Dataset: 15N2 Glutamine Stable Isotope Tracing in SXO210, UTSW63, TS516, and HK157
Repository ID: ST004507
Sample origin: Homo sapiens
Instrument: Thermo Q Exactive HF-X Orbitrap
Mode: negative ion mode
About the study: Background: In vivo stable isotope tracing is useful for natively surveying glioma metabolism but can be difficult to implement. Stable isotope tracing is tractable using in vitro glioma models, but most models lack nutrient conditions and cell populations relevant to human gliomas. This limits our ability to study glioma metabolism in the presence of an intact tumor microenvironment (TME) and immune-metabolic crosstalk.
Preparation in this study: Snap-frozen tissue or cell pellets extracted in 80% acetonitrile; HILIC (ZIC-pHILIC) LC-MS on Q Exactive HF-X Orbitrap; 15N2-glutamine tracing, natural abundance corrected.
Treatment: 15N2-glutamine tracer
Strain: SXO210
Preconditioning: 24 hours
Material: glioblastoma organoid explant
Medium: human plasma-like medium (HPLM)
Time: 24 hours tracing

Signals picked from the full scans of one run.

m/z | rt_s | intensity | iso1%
422.230 | 85 | 2.0e5 | -
912.569 | 85 | 1.6e5 | -
140.035 | 85 | 1.6e5 | -
421.942 | 85 | 1.5e5 | -
201.077 | 85 | 1.4e5 | -
154.087 | 85 | 1.4e5 | -
341.206 | 86 | 3.6e5 | -
187.134 | 86 | 3.5e5 | -
381.232 | 86 | 3.0e5 | -
627.411 | 86 | 2.8e5 | -
227.038 | 86 | 2.0e5 | -
819.518 | 86 | 1.9e5 | -
483.273 | 86 | 1.7e5 | -
364.976 | 86 | 1.6e5 | -
417.213 | 87 | 5.8e5 | 28
315.254 | 87 | 2.4e5 | -
644.502 | 87 | 1.7e5 | -
272.231 | 87 | 1.3e5 | -
425.258 | 87 | 1.2e5 | -
325.293 | 87 | 1.2e5 | -
311.271 | 87 | 1.1e5 | -
859.535 | 88 | 5.7e5 | 58
209.154 | 88 | 4.8e5 | -
909.550 | 88 | 4.6e5 | -
202.903 | 88 | 4.5e5 | -
205.123 | 88 | 4.3e5 | -
763.561 | 88 | 3.9e5 | 43
616.471 | 88 | 3.8e5 | -
183.012 | 88 | 3.3e5 | -
151.040 | 88 | 2.9e5 | -
789.613 | 88 | 2.9e5 | -
200.904 | 88 | 2.7e5 | -
613.396 | 88 | 2.3e5 | -
328.184 | 88 | 2.1e5 | -
869.555 | 88 | 1.9e5 | -
771.518 | 88 | 1.8e5 | -
98.396 | 88 | 1.8e5 | -
498.321 | 88 | 1.8e5 | -
237.871 | 88 | 1.8e5 | -
337.184 | 88 | 1.7e5 | -
